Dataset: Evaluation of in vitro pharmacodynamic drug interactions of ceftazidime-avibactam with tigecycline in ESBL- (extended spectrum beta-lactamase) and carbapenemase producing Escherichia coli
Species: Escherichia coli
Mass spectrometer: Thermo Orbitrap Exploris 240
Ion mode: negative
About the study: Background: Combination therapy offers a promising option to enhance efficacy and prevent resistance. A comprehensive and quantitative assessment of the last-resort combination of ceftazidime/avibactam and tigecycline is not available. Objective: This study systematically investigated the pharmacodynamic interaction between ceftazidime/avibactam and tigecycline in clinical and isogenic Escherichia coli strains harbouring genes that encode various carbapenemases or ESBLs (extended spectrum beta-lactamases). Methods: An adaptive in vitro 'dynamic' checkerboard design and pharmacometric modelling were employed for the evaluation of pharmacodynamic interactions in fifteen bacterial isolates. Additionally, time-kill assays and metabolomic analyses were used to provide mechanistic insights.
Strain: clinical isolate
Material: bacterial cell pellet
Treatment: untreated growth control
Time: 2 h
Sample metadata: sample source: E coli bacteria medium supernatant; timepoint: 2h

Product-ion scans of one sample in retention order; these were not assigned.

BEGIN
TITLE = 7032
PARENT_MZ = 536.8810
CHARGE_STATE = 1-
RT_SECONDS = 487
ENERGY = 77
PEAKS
59.0140 (100),
67.2772 (18),
73.2090 (18),
121.1900 (17),
156.9912 (37),
267.4893 (19),
437.6930 (21)
END

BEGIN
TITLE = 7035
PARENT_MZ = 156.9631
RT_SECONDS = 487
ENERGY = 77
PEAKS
59.0139 (100)
END

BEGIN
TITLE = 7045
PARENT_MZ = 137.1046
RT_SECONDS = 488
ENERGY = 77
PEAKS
44.4597 (6),
48.4930 (6),
93.0347 (7),
137.1047 (100)
END

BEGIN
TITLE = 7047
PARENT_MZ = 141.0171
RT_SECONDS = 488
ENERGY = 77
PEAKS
59.0139 (100)
END

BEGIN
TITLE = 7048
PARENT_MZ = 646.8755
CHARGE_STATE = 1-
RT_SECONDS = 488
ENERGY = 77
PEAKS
102.5364 (2),
119.3626 (3),
156.9910 (100),
400.6200 (4)
END

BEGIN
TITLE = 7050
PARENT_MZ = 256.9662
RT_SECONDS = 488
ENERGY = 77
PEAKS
59.0139 (100),
84.8787 (7),
136.8303 (5),
150.1022 (5),
189.1510 (6)
END

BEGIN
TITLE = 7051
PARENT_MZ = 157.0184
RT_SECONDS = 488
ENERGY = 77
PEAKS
59.0139 (100)
END

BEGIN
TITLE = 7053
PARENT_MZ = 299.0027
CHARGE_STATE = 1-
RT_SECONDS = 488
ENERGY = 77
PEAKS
59.0139 (100),
76.4245 (16),
76.7999 (13),
90.4954 (14),
106.6333 (13),
133.2689 (13),
201.0263 (58),
233.3239 (15)
END

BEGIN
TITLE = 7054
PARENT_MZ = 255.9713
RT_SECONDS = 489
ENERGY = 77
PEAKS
59.0141 (100),
60.0174 (41),
100.9829 (17),
133.8263 (17)
END

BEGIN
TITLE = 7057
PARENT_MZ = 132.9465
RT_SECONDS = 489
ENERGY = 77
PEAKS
59.0139 (100),
109.1293 (15)
END

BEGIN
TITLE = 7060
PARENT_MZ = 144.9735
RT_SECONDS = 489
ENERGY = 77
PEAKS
44.9983 (100),
59.0139 (80),
70.0773 (15),
104.7937 (16),
126.4319 (15)
END

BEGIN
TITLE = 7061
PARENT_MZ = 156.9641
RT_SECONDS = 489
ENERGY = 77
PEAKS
59.0139 (100)
END

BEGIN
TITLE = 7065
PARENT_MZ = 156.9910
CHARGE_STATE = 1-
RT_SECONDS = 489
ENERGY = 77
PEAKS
59.0139 (100)
END

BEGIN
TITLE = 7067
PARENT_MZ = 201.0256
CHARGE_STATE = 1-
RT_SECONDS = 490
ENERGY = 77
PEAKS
59.0139 (100),
157.0360 (8),
201.0262 (9)
END

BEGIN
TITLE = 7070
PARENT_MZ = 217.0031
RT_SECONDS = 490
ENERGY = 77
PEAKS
59.0139 (100),
122.1634 (5),
174.9921 (29),
217.0022 (6)
END

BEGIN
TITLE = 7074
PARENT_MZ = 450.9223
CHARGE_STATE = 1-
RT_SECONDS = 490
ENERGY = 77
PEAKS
59.0139 (100),
156.9910 (51)
END

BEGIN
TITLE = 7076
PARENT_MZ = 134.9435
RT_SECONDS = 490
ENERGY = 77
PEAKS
55.9240 (81),
59.0140 (100)
END

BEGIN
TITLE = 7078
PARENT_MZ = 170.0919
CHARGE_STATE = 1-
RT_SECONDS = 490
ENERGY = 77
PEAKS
40.8053 (28),
46.8946 (34),
48.1879 (34),
50.9921 (34),
56.1547 (35),
63.5303 (35),
117.3591 (40),
153.0656 (100)
END

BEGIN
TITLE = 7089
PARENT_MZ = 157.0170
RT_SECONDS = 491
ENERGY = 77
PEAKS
59.0139 (100)
END

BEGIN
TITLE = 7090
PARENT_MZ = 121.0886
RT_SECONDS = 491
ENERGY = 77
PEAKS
49.3947 (7),
67.7775 (7),
121.0888 (100)
END

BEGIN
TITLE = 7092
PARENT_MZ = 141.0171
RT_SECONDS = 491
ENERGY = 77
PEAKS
59.0139 (100)
END

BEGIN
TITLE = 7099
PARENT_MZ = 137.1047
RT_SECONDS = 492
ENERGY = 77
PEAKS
93.0350 (7),
137.1049 (100)
END

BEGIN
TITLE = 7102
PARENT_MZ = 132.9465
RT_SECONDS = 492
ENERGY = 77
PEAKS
53.7920 (33),
59.0140 (100),
61.6655 (34),
91.8353 (31),
123.6329 (34)
END

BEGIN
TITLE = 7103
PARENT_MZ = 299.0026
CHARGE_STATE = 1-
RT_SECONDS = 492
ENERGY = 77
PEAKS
57.5469 (14),
59.0138 (100),
85.1515 (16),
201.0250 (73),
215.7078 (15)
END

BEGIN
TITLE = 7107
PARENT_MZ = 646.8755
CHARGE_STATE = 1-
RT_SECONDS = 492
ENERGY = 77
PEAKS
76.5228 (25),
78.6009 (30),
82.5308 (26),
142.2989 (25),
156.9916 (100),
223.8967 (23),
224.7112 (28),
325.9471 (27)
END

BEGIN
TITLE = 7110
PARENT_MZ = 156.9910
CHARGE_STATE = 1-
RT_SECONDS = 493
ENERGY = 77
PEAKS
59.0139 (100)
END

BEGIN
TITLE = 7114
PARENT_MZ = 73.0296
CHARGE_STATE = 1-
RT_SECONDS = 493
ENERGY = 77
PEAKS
55.0615 (10),
73.0296 (100)
END

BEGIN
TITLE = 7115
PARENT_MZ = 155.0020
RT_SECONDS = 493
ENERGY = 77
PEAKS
58.9534 (79),
82.1186 (93),
120.8866 (77),
143.9975 (100)
END

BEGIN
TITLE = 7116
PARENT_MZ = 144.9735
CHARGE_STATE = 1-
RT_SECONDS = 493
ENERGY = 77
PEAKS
44.9983 (100),
53.9511 (25),
59.0140 (56),
79.9576 (25),
95.1199 (26)
END

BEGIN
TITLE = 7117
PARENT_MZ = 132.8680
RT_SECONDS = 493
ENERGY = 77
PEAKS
59.0140 (10),
72.0159 (4),
132.8680 (100)
END
